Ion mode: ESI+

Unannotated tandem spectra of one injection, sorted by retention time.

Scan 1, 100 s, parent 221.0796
{"MZ": [221.0796, 167.0676, 187.0977, 154.9994, 203.0492, 185.0774, 106.0175, 174.0527, 148.0809, 208.0718], "rel": [100, 13, 9, 8, 8, 7, 7, 7, 6, 6]}

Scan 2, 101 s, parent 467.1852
{"MZ": [467.1872, 267.1173, 321.1245, 239.1223, 251.1264, 309.0226, 225.0736, 444.7368, 265.1039, 217.9842], "rel": [100, 14, 13, 13, 10, 7, 7, 7, 6, 6]}

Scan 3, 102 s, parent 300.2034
{"MZ": [283.1763, 133.0813, 137.0580, 177.1168, 89.0576, 211.0740, 209.0426, 284.1623, 134.1031, 174.0883], "rel": [100, 34, 19, 16, 10, 8, 8, 8, 7, 7]}

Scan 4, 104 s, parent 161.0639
{"MZ": [161.0635, 143.0700, 139.0533, 115.0737, 105.0187, 113.0577, 136.9437, 133.0551, 136.9747], "rel": [100, 13, 13, 10, 9, 7, 7, 6, 5]}

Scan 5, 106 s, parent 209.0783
{"MZ": [209.0799, 193.0869, 191.0712, 135.0764, 151.0358, 95.0483, 152.0230, 191.1434, 194.0596, 149.0304], "rel": [100, 17, 15, 14, 14, 9, 9, 9, 9, 8]}

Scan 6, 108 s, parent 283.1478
{"MZ": [283.1512, 259.0249, 167.1083, 209.1129, 267.1648, 113.9624, 264.1094, 281.1341, 123.0511, 133.0840], "rel": [100, 14, 12, 12, 10, 9, 8, 8, 8, 8]}

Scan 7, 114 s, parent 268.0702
{"MZ": [160.9543, 167.0334, 209.0768, 103.0520, 247.0846, 141.0900, 185.0905, 261.0207, 109.0228, 163.0702], "rel": [100, 82, 82, 60, 55, 51, 51, 51, 49, 47]}

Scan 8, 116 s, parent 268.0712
{"MZ": [183.0829, 197.1214, 217.0761, 111.0377, 125.0591, 251.1332, 177.1034, 85.0602, 165.0895, 209.1151], "rel": [100, 97, 97, 94, 83, 83, 77, 74, 74, 71]}

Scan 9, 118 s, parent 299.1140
{"MZ": [268.0688, 259.0617, 209.0806, 194.0560, 297.1343, 185.0809, 259.0938, 203.0660, 219.0968, 195.0438], "rel": [100, 50, 35, 26, 16, 16, 14, 13, 12, 12]}

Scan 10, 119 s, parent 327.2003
{"MZ": [133.0852, 89.0574, 327.2040, 325.1618, 177.1088, 259.0678, 232.0586, 268.0658, 283.1020, 268.0867], "rel": [100, 85, 80, 40, 40, 35, 27, 22, 19, 19]}

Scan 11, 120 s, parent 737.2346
{"MZ": [498.1466, 499.1515, 185.0832, 517.1262, 351.1010, 501.1545, 453.1293, 259.0652, 499.6580, 500.1460], "rel": [100, 21, 16, 13, 7, 7, 6, 6, 6, 5]}

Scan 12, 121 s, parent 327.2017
{"MZ": [133.0865, 327.1980, 89.0569, 325.1649, 268.0717, 177.1108, 239.1470, 283.1749, 157.0967, 134.0878], "rel": [100, 89, 78, 37, 21, 19, 16, 16, 13, 13]}

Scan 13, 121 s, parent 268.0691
{"MZ": [221.1149, 119.0838, 170.0651, 191.0675, 109.0686, 153.0537, 215.0377, 99.0813, 107.0465, 134.0615], "rel": [100, 96, 96, 96, 76, 70, 70, 65, 65, 56]}

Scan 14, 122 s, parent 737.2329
{"MZ": [498.1515, 498.6525, 499.1535, 501.1569, 185.0797, 406.1144, 259.0646, 227.0901, 549.6574, 280.0219], "rel": [100, 69, 31, 19, 17, 14, 12, 8, 7, 7]}

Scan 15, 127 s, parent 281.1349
{"MZ": [281.1366, 237.0923, 265.1459, 267.1271, 263.1235, 134.0994, 168.0781, 235.1107, 237.1986, 128.0645], "rel": [100, 6, 5, 5, 4, 4, 4, 4, 4, 4]}

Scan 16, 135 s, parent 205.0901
{"MZ": [205.0884, 183.0760, 161.0665, 133.0999, 194.0920, 163.0211, 113.9541, 123.0758, 169.0846, 203.0579], "rel": [100, 14, 9, 8, 7, 7, 6, 5, 5, 5]}

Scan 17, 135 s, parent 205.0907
{"MZ": [205.0876, 183.0800, 161.0669, 177.1762, 141.0811, 187.1009, 147.1152, 184.1044, 137.0533, 131.0849], "rel": [100, 29, 22, 10, 9, 9, 9, 9, 8, 8]}

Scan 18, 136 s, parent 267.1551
{"MZ": [267.1585, 249.1127, 246.0698, 250.1302, 125.0608, 191.1030, 123.0431, 149.0931, 251.1029, 131.0827], "rel": [100, 33, 9, 8, 7, 6, 5, 5, 5, 5]}

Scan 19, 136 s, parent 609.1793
{"MZ": [609.1808, 205.0500, 606.2291, 267.0826, 181.0430, 309.1651, 606.1940, 355.2111, 257.0866, 199.0432], "rel": [100, 16, 15, 14, 13, 10, 10, 10, 9, 9]}

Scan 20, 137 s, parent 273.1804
{"MZ": [273.1822, 159.0733, 113.0657, 237.1199, 114.0534, 160.0767, 213.0772, 158.0045, 221.1183, 157.0128], "rel": [100, 25, 15, 14, 14, 11, 11, 10, 10, 10]}

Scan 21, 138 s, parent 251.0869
{"MZ": [251.0876, 217.1068, 161.1308, 113.0727, 125.0563, 176.0785, 207.0455, 166.0351, 180.1299, 245.8111], "rel": [100, 39, 28, 28, 26, 24, 24, 22, 22, 22]}

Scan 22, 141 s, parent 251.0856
{"MZ": [251.0887, 219.0174, 133.0462, 150.1035, 144.0056, 128.0176, 107.0464, 131.0861, 193.0559, 231.0235], "rel": [100, 68, 63, 57, 56, 50, 49, 48, 46, 43]}

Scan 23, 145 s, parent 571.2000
{"MZ": [571.1978, 181.0498, 285.0201, 287.0153, 156.0135, 311.1475, 297.1465, 283.1495, 267.1543, 325.0950], "rel": [100, 22, 12, 10, 9, 6, 6, 6, 5, 5]}

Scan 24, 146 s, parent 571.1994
{"MZ": [285.0207, 571.1995, 156.0102, 287.0181, 181.0493, 286.0213, 343.0998, 325.1623, 283.1591, 325.0899], "rel": [100, 92, 50, 41, 37, 14, 10, 9, 8, 8]}

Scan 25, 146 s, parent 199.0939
{"MZ": [199.0933, 155.0689, 135.0484, 119.0906, 126.0521, 196.0059, 93.0700, 183.1012, 120.0881, 161.0107], "rel": [100, 10, 9, 7, 7, 7, 7, 7, 6, 6]}

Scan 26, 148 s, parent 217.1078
{"MZ": [155.0728, 173.0831, 111.0406, 83.0832, 81.0680, 198.0728, 209.1041, 110.9763, 205.1107, 112.9522], "rel": [100, 55, 54, 39, 30, 27, 27, 25, 24, 24]}

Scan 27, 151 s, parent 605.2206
{"MZ": [605.2232, 249.1125, 323.1514, 603.2054, 590.1973, 268.1289, 321.1700, 281.1397, 308.1527, 249.0735], "rel": [100, 12, 6, 4, 4, 3, 3, 3, 3, 3]}

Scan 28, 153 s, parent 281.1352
{"MZ": [281.1348, 247.1317, 251.1277, 237.0946, 211.0727, 99.0428, 212.0793, 265.1425, 139.0345, 111.0818], "rel": [100, 18, 18, 15, 13, 13, 13, 13, 10, 9]}

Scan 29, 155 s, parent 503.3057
{"MZ": [133.0844, 503.3095, 89.0563, 177.1106, 221.1381, 265.1595, 145.0860, 265.1425, 353.2159, 501.2138], "rel": [100, 78, 61, 58, 22, 13, 13, 10, 9, 7]}

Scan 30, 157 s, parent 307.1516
{"MZ": [307.1530, 305.1397, 290.1415, 287.0507, 233.0738, 175.0635, 127.0354, 221.1144, 305.1011, 223.8344], "rel": [100, 7, 4, 4, 3, 3, 3, 3, 3, 3]}

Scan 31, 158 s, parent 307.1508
{"MZ": [307.1529, 305.1379, 289.1462, 143.1059, 251.2004, 167.0718, 249.1109, 291.1472, 270.2202, 163.1537], "rel": [100, 6, 5, 5, 5, 3, 3, 3, 3, 3]}

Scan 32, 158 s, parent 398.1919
{"MZ": [266.1501, 248.1392, 267.1511, 150.0649, 251.1315, 249.1473, 381.1985, 86.0983, 139.1123, 156.0113], "rel": [100, 19, 11, 7, 3, 3, 3, 3, 3, 3]}

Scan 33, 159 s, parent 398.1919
{"MZ": [266.1499, 248.1375, 398.1903, 267.1483, 251.1265, 219.1366, 145.0654, 181.0845, 233.1195, 249.1169], "rel": [100, 30, 21, 12, 10, 10, 9, 9, 8, 8]}

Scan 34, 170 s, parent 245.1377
{"MZ": [245.1397, 125.0940, 189.1117, 227.1288, 81.0682, 172.0753, 181.0802, 203.0715, 171.0992, 97.0631], "rel": [100, 26, 23, 23, 17, 12, 11, 10, 10, 10]}

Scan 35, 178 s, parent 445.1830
{"MZ": [445.1797, 267.1566, 205.0869, 443.2162, 408.2507, 443.2599, 337.1341, 257.0601, 263.1265, 265.1492], "rel": [100, 12, 10, 10, 9, 9, 9, 8, 8, 8]}

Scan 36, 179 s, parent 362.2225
{"MZ": [89.0577, 133.0839, 177.1114, 102.0657, 80.0518, 155.0985, 124.0807, 199.1243, 146.0907, 221.1360], "rel": [100, 93, 72, 25, 24, 24, 23, 21, 14, 14]}

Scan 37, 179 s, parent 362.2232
{"MZ": [133.0846, 89.0577, 177.1096, 124.0803, 199.1260, 155.1008, 102.0669, 146.0923, 80.0520, 265.1636], "rel": [100, 78, 40, 28, 19, 18, 17, 14, 10, 7]}

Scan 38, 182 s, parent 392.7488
{"MZ": [89.0582, 133.0836, 177.1121, 166.0898, 144.0756, 262.1542, 188.1066, 221.1379, 243.1494, 391.1711], "rel": [100, 59, 28, 26, 23, 19, 19, 16, 15, 14]}

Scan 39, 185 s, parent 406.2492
{"MZ": [89.0578, 133.0841, 177.1107, 155.0987, 199.1251, 146.0946, 102.0662, 124.0807, 221.1368, 80.0510], "rel": [100, 91, 70, 46, 26, 23, 22, 20, 14, 11]}

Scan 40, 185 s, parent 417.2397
{"MZ": [89.0573, 133.0848, 166.0900, 144.0763, 188.1035, 177.1123, 155.0967, 210.1149, 199.1264, 221.1381], "rel": [100, 77, 71, 54, 47, 47, 34, 28, 24, 20]}

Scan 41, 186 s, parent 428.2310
{"MZ": [428.2304, 166.0891, 425.7243, 89.0575, 133.0843, 210.1166, 425.2194, 232.1303, 426.2280, 188.1022], "rel": [100, 10, 9, 8, 6, 6, 5, 4, 4, 3]}

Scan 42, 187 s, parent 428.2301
{"MZ": [428.2305, 426.2242, 426.2645, 425.7247, 188.1059, 89.0577, 409.2373, 123.0399, 87.0416, 165.0532], "rel": [100, 17, 12, 11, 11, 10, 8, 8, 7, 7]}

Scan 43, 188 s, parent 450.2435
{"MZ": [450.2434, 89.0573, 447.7395, 133.0835, 166.0905, 210.1185, 447.2387, 188.1024, 439.2504, 448.2444], "rel": [100, 12, 11, 10, 10, 7, 7, 6, 6, 5]}

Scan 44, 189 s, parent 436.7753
{"MZ": [89.0584, 133.0845, 435.2333, 177.1140, 188.1049, 221.1359, 144.0774, 155.1004, 243.1537, 166.0916], "rel": [100, 92, 77, 48, 44, 37, 35, 34, 31, 30]}

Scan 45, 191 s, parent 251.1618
{"MZ": [251.1634, 147.0794, 159.1184, 233.1532, 233.1082, 243.1143, 216.0831, 224.0797, 99.0786, 207.0637], "rel": [100, 5, 3, 3, 3, 3, 3, 3, 3, 2]}

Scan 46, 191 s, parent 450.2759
{"MZ": [133.0852, 177.1111, 89.0576, 155.0979, 221.1376, 199.1239, 146.0934, 102.0679, 124.0801, 80.0528], "rel": [100, 56, 49, 31, 23, 13, 13, 13, 9, 8]}

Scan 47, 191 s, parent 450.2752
{"MZ": [133.0846, 89.0576, 177.1115, 155.0984, 221.1382, 124.0794, 102.0668, 146.0927, 199.1244, 134.0887], "rel": [100, 57, 55, 27, 27, 24, 21, 18, 18, 9]}

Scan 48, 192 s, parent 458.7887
{"MZ": [89.0594, 133.0837, 232.1291, 199.1255, 177.1124, 210.1161, 188.1069, 221.1404, 457.1402, 168.1105], "rel": [100, 87, 37, 31, 30, 29, 26, 24, 19, 18]}

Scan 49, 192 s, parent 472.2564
{"MZ": [472.2570, 469.2469, 188.1025, 469.7515, 461.2643, 89.0560, 133.0847, 470.2817, 177.1118, 232.1285], "rel": [100, 19, 16, 14, 14, 13, 11, 8, 7, 5]}

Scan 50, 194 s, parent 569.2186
{"MZ": [569.2197, 567.3107, 181.0494, 357.1155, 184.0737, 149.1309, 567.2210, 267.1156, 153.0566, 167.0698], "rel": [100, 39, 14, 12, 12, 10, 10, 9, 8, 8]}

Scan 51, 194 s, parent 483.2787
{"MZ": [133.0847, 89.0587, 166.0894, 188.1031, 177.1113, 144.0772, 221.1397, 481.2589, 243.1503, 232.1294], "rel": [100, 77, 57, 48, 45, 39, 33, 18, 17, 15]}

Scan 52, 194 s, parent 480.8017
{"MZ": [133.0854, 89.0577, 177.1122, 166.0889, 188.1018, 144.0770, 479.2565, 210.1172, 232.1307, 124.0801], "rel": [100, 83, 69, 58, 53, 40, 33, 25, 25, 18]}

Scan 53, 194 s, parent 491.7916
{"MZ": [89.0580, 177.1129, 166.0892, 483.2792, 133.0836, 188.1019, 144.0756, 483.7845, 254.1420, 481.3026], "rel": [100, 76, 68, 67, 63, 62, 61, 58, 43, 37]}

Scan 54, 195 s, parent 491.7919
{"MZ": [483.2738, 166.0911, 232.1338, 483.7819, 133.0849, 232.0986, 489.3085, 177.1125, 249.1429, 489.2416], "rel": [100, 56, 50, 50, 40, 34, 33, 32, 32, 32]}

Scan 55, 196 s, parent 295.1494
{"MZ": [295.1528, 293.1716, 211.0775, 155.1082, 277.1423, 199.0979, 156.0920, 99.0434, 127.0724, 191.1086], "rel": [100, 18, 15, 10, 9, 8, 8, 7, 7, 6]}

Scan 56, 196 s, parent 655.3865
{"MZ": [655.3846, 319.1158, 325.1934, 351.2191, 323.1852, 652.3693, 653.4009, 652.4410, 449.1661, 652.8531], "rel": [100, 9, 9, 8, 8, 7, 7, 6, 6, 6]}

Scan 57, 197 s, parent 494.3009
{"MZ": [133.0848, 177.1118, 89.0579, 221.1402, 155.0995, 199.1250, 124.0787, 102.0666, 146.0938, 494.3020], "rel": [100, 82, 75, 41, 37, 30, 20, 19, 17, 10]}

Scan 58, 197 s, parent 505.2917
{"MZ": [133.0843, 89.0572, 188.1037, 144.0760, 177.1110, 166.0876, 221.1376, 210.1171, 199.1216, 254.1437], "rel": [100, 73, 59, 50, 37, 29, 29, 20, 19, 17]}

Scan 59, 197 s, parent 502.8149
{"MZ": [89.0573, 133.0857, 177.1120, 166.0929, 210.1163, 188.1020, 501.2576, 232.1292, 87.0413, 265.1631], "rel": [100, 94, 71, 46, 38, 24, 23, 19, 17, 17]}

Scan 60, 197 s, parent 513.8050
{"MZ": [89.0581, 166.0913, 505.7976, 133.0837, 254.1424, 232.1274, 211.1673, 511.3243, 177.1131, 144.0775], "rel": [100, 50, 44, 41, 39, 39, 35, 33, 29, 25]}

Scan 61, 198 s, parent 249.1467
{"MZ": [249.1437, 170.0791, 233.1538, 240.0958, 183.1036, 205.0723, 209.1175, 108.0792, 136.0361, 232.1305], "rel": [100, 21, 13, 12, 11, 11, 10, 9, 9, 9]}

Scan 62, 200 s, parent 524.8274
{"MZ": [133.0864, 89.0568, 166.0898, 177.1097, 188.1032, 210.1152, 523.2800, 523.2612, 254.1457, 181.0491], "rel": [100, 95, 50, 47, 46, 43, 41, 35, 31, 30]}

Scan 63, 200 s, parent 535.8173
{"MZ": [535.8149, 527.3041, 527.8046, 133.0832, 89.0572, 524.8239, 298.1764, 221.1352, 528.3071, 516.3188], "rel": [100, 74, 55, 44, 44, 33, 30, 27, 25, 23]}

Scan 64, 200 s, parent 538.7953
{"MZ": [538.7982, 89.0573, 133.0845, 536.2859, 527.3041, 199.1263, 537.2630, 184.0776, 265.1644, 163.1042], "rel": [100, 38, 36, 21, 21, 18, 13, 12, 12, 11]}

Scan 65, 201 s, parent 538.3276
{"MZ": [133.0851, 89.0573, 177.1121, 155.0988, 199.1247, 221.1392, 243.1525, 124.0814, 265.1692, 536.2967], "rel": [100, 61, 58, 41, 38, 29, 15, 12, 9, 7]}

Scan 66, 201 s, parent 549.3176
{"MZ": [133.0840, 89.0575, 177.1109, 166.0913, 210.1183, 144.0749, 221.1398, 254.1447, 232.1315, 155.0999], "rel": [100, 71, 70, 50, 47, 40, 34, 24, 22, 21]}

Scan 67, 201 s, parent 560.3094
{"MZ": [560.3085, 549.8151, 557.2989, 549.3192, 557.8177, 133.0854, 177.1124, 144.0753, 89.0594, 558.3124], "rel": [100, 8, 7, 5, 5, 5, 5, 4, 3, 2]}

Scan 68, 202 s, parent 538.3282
{"MZ": [155.1048, 229.0742, 133.0845, 247.0845, 278.1457, 177.1107, 89.0581, 401.1844, 201.0952, 210.1012], "rel": [100, 67, 65, 64, 59, 49, 49, 43, 42, 40]}

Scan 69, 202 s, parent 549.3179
{"MZ": [133.0837, 89.0577, 177.1111, 210.1188, 188.1017, 221.1385, 276.1571, 547.2715, 349.2029, 547.3373], "rel": [100, 85, 53, 49, 39, 37, 28, 27, 24, 20]}

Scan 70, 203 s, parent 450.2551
{"MZ": [247.0845, 201.0953, 155.1069, 210.0995, 450.2504, 229.0726, 109.0997, 401.1860, 383.1730, 393.2245], "rel": [100, 93, 79, 76, 59, 58, 53, 42, 39, 33]}

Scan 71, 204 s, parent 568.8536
{"MZ": [184.0737, 133.0844, 89.0585, 567.3094, 177.1125, 221.1377, 166.0876, 243.1531, 254.1430, 188.1023], "rel": [100, 45, 44, 38, 37, 25, 15, 15, 13, 13]}

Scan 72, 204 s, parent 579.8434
{"MZ": [133.0848, 184.0727, 579.8517, 571.3349, 571.8310, 577.3374, 210.1195, 254.1457, 89.0574, 569.3633], "rel": [100, 60, 56, 38, 35, 35, 33, 29, 23, 23]}

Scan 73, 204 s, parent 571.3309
{"MZ": [184.0722, 133.0845, 144.0758, 89.0576, 166.0889, 569.3257, 568.3165, 232.1297, 177.1117, 276.1543], "rel": [100, 21, 19, 13, 10, 10, 8, 8, 8, 7]}

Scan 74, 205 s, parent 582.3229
{"MZ": [582.3217, 580.3463, 580.3262, 184.0710, 89.0584, 579.3058, 579.8456, 177.1117, 166.0923, 571.3344], "rel": [100, 14, 14, 13, 12, 11, 10, 9, 8, 8]}

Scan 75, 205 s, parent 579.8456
{"MZ": [89.0568, 184.0737, 571.8306, 177.1122, 571.3343, 221.1399, 144.0746, 133.0854, 569.3657, 325.1147], "rel": [100, 74, 73, 71, 60, 57, 43, 38, 35, 34]}

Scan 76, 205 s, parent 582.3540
{"MZ": [133.0842, 177.1115, 89.0577, 221.1395, 155.0994, 199.1241, 243.1515, 184.0731, 265.1623, 579.3041], "rel": [100, 87, 66, 54, 37, 27, 25, 21, 18, 15]}

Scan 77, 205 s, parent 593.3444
{"MZ": [133.0847, 89.0581, 177.1121, 166.0896, 221.1387, 210.1192, 254.1400, 232.1275, 188.1022, 144.0751], "rel": [100, 64, 45, 37, 36, 32, 26, 22, 21, 20]}

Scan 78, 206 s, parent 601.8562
{"MZ": [601.8513, 133.0848, 593.3409, 177.1133, 89.0577, 593.8418, 232.1274, 210.1160, 221.1373, 166.0865], "rel": [100, 90, 79, 63, 61, 45, 37, 33, 31, 27]}

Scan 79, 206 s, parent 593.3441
{"MZ": [307.1694, 349.1791, 107.0488, 283.1686, 133.0853, 131.0477, 308.1704, 89.0577, 133.0469, 361.1822], "rel": [100, 47, 45, 40, 34, 33, 30, 27, 23, 21]}

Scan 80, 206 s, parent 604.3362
{"MZ": [604.3339, 602.3555, 89.0572, 601.8526, 283.1720, 601.3267, 177.1156, 593.3542, 254.1400, 166.0879], "rel": [100, 10, 8, 8, 7, 6, 5, 5, 5, 4]}

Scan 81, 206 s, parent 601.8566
{"MZ": [601.8504, 133.0855, 89.0578, 155.1021, 593.3455, 210.1180, 593.8497, 107.0472, 591.3621, 147.0801], "rel": [100, 59, 51, 37, 36, 34, 33, 32, 27, 25]}

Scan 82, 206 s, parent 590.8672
{"MZ": [307.1710, 349.1785, 283.1671, 107.0464, 133.0831, 89.0567, 361.1819, 187.1131, 131.0490, 189.1291], "rel": [100, 60, 59, 44, 43, 42, 41, 38, 35, 31]}

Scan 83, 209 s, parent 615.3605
{"MZ": [391.2049, 133.0842, 89.0579, 184.0710, 254.1450, 392.2081, 232.1303, 612.3087, 225.9293, 613.2262], "rel": [100, 62, 42, 34, 31, 28, 28, 28, 27, 27]}

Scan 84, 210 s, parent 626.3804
{"MZ": [623.0298, 624.0351, 133.0853, 177.1109, 89.0581, 622.0289, 243.1520, 184.0712, 541.0053, 477.9922], "rel": [100, 36, 32, 24, 13, 9, 8, 7, 6, 6]}

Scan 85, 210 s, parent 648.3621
{"MZ": [648.3616, 645.8846, 646.3862, 166.0904, 637.8685, 133.0869, 637.3704, 645.3503, 199.1270, 421.2297], "rel": [100, 23, 11, 9, 9, 8, 6, 5, 4, 4]}

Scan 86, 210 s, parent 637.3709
{"MZ": [133.0847, 89.0570, 210.1149, 177.1096, 637.3642, 184.0656, 232.1263, 243.1483, 276.1490, 87.0416], "rel": [100, 49, 47, 45, 25, 22, 21, 20, 18, 16]}

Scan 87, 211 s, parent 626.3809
{"MZ": [623.0316, 624.0359, 184.0751, 541.0086, 177.1107, 622.0280, 227.9212, 89.0565, 477.9857, 245.9346], "rel": [100, 30, 12, 9, 7, 7, 6, 5, 4, 4]}

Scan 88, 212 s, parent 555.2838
{"MZ": [383.1756, 229.0729, 247.0862, 553.3286, 401.1840, 211.0635, 384.1762, 402.1833, 552.8120, 184.0726], "rel": [100, 40, 40, 34, 29, 26, 25, 23, 15, 15]}

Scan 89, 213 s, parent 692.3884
{"MZ": [692.3900, 689.9079, 690.4110, 351.2177, 349.1999, 365.2076, 367.2097, 681.9084, 133.0821, 689.3843], "rel": [100, 31, 24, 13, 10, 10, 9, 8, 8, 7]}

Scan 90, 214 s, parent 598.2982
{"MZ": [598.2979, 184.0730, 595.3567, 596.3599, 185.0764, 335.1815, 596.3135, 124.9989, 89.0632, 181.0458], "rel": [100, 84, 12, 8, 8, 6, 5, 5, 2, 2]}

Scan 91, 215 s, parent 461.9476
{"MZ": [89.0582, 133.0846, 177.1105, 102.0663, 80.0531, 146.0948, 221.1375, 155.0980, 124.0813, 131.0711], "rel": [100, 97, 64, 57, 38, 35, 29, 27, 23, 18]}

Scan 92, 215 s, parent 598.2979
{"MZ": [184.0726, 598.2992, 595.3527, 596.3559, 185.0775, 596.3050, 186.0810, 596.2716, 304.1550, 595.1918], "rel": [100, 58, 23, 12, 8, 6, 5, 4, 4, 4]}

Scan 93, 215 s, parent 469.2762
{"MZ": [467.2632, 133.0864, 89.0560, 177.1079, 469.2756, 80.0531, 124.0793, 155.0994, 210.1158, 467.3039], "rel": [100, 59, 51, 33, 30, 27, 25, 25, 24, 20]}

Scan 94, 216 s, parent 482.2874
{"MZ": [133.0847, 89.0573, 177.1130, 155.0989, 166.0868, 188.1003, 144.0791, 254.1390, 105.0674, 146.0944], "rel": [100, 70, 58, 32, 31, 23, 21, 20, 17, 17]}

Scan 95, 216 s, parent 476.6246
{"MZ": [133.0849, 89.0576, 177.1108, 155.0979, 199.1246, 80.0516, 124.0787, 102.0659, 146.0944, 221.1391], "rel": [100, 92, 55, 50, 31, 29, 28, 28, 24, 20]}

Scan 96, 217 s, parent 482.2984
{"MZ": [133.0854, 89.0579, 177.1106, 87.0419, 155.0974, 210.1169, 480.2644, 319.1228, 188.1024, 479.2489], "rel": [100, 77, 47, 31, 28, 22, 22, 21, 20, 19]}

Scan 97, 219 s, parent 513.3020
{"MZ": [133.0861, 177.1113, 89.0568, 166.0902, 124.0794, 144.0755, 221.1347, 155.0996, 188.1024, 111.0706], "rel": [100, 80, 73, 52, 32, 28, 28, 26, 26, 24]}

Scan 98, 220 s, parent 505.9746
{"MZ": [133.0849, 177.1120, 89.0571, 155.1001, 124.0800, 80.0511, 199.1243, 146.0910, 504.2974, 102.0645], "rel": [100, 79, 48, 37, 23, 16, 16, 16, 16, 16]}

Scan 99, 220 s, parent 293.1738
{"MZ": [293.1724, 209.1152, 247.1753, 229.1587, 175.1463, 291.1629, 258.1932, 147.1191, 248.1704, 211.1691], "rel": [100, 33, 33, 16, 14, 14, 13, 13, 12, 12]}

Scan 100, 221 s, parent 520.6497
{"MZ": [89.0581, 133.0861, 177.1132, 155.0985, 102.0665, 124.0796, 221.1398, 80.0530, 146.0927, 168.1075], "rel": [100, 100, 87, 49, 35, 29, 28, 21, 16, 16]}

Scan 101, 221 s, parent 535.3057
{"MZ": [133.0854, 533.2963, 89.0581, 166.0885, 177.1117, 254.1419, 307.1491, 87.0396, 232.1308, 144.0752], "rel": [100, 65, 59, 42, 33, 30, 29, 22, 21, 20]}

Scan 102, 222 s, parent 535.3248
{"MZ": [177.1124, 535.3196, 89.0572, 133.0838, 124.0800, 533.3073, 102.0649, 221.1375, 80.0516, 199.1234], "rel": [100, 98, 64, 52, 43, 41, 38, 38, 36, 27]}

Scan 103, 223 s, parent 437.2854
{"MZ": [437.2861, 435.2375, 435.2700, 435.2006, 377.2230, 420.2773, 419.2662, 191.1473, 133.0838, 417.2704], "rel": [100, 59, 41, 11, 6, 6, 5, 5, 5, 5]}

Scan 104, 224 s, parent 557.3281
{"MZ": [133.0843, 89.0584, 124.0809, 166.0903, 221.1423, 199.1250, 144.0722, 243.1510, 146.0894, 177.1071], "rel": [100, 67, 46, 37, 29, 26, 21, 21, 20, 20]}

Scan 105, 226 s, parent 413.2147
{"MZ": [413.2133, 135.1126, 175.1077, 295.1283, 127.0733, 411.2436, 167.0621, 95.0476, 331.1270, 123.0399], "rel": [100, 5, 4, 4, 4, 4, 4, 3, 3, 3]}

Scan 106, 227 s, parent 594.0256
{"MZ": [177.1120, 133.0845, 199.1252, 89.0582, 124.0804, 221.1384, 243.1524, 155.0969, 591.3179, 102.0643], "rel": [100, 78, 36, 27, 23, 22, 21, 19, 19, 18]}

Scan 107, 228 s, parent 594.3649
{"MZ": [133.0849, 177.1113, 89.0576, 155.1016, 221.1371, 124.0813, 592.3460, 265.1642, 199.1232, 144.0785], "rel": [100, 72, 64, 57, 52, 29, 27, 27, 25, 23]}

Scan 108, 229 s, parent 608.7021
{"MZ": [177.1113, 133.0836, 221.1382, 89.0572, 155.0989, 199.1266, 124.0791, 210.1165, 605.3147, 146.0910], "rel": [100, 75, 50, 46, 39, 27, 25, 21, 20, 19]}

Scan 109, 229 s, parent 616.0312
{"MZ": [475.9894, 89.0585, 245.9357, 540.0091, 289.9375, 331.9520, 246.9187, 227.9263, 477.9990, 393.9712], "rel": [100, 84, 74, 72, 68, 63, 57, 56, 51, 50]}

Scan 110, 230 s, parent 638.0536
{"MZ": [133.0876, 635.3719, 89.0587, 177.1171, 155.0996, 221.1363, 124.0807, 87.0433, 243.1496, 636.3517], "rel": [100, 88, 80, 50, 49, 46, 38, 35, 32, 31]}

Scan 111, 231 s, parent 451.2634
{"MZ": [451.2672, 449.2490, 335.1837, 433.2594, 449.2985, 393.2200, 431.2628, 336.1844, 229.1436, 249.1466], "rel": [100, 42, 31, 11, 8, 7, 5, 5, 4, 4]}

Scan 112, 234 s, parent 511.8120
{"MZ": [133.0851, 509.3019, 80.0513, 102.0667, 124.0797, 89.0585, 146.0905, 509.2366, 223.1246, 331.2237], "rel": [100, 59, 57, 54, 49, 39, 36, 28, 18, 18]}

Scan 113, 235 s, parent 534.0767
{"MZ": [133.0850, 124.0792, 89.0576, 177.1099, 155.0988, 146.0927, 102.0677, 199.1257, 80.0520, 531.2775], "rel": [100, 62, 59, 51, 41, 32, 30, 21, 21, 16]}

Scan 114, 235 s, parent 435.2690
{"MZ": [435.2708, 433.2522, 433.2204, 417.2599, 319.1504, 335.1864, 377.2286, 95.0835, 109.0640, 219.0982], "rel": [100, 18, 12, 8, 5, 4, 4, 3, 3, 3]}

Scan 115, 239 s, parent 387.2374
{"MZ": [387.2371, 125.0966, 367.2126, 245.0732, 159.1121, 285.0900, 135.0768, 83.0810, 189.1070, 79.0524], "rel": [100, 17, 16, 15, 15, 15, 14, 13, 13, 11]}

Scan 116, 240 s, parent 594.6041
{"MZ": [133.0862, 177.1113, 89.0579, 591.3119, 221.1361, 210.1210, 592.3209, 379.2126, 146.0910, 591.3519], "rel": [100, 85, 80, 51, 51, 40, 37, 32, 31, 30]}

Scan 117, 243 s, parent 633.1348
{"MZ": [177.1114, 133.0844, 89.0577, 155.0984, 221.1405, 199.1234, 265.1643, 146.0945, 309.1981, 102.0659], "rel": [100, 76, 69, 52, 50, 45, 36, 34, 27, 24]}

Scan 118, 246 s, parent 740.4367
{"MZ": [184.0736, 740.4385, 722.4189, 125.0007, 738.4302, 283.0845, 407.2387, 582.3319, 289.1425, 737.4142], "rel": [100, 35, 9, 8, 7, 5, 5, 5, 5, 5]}
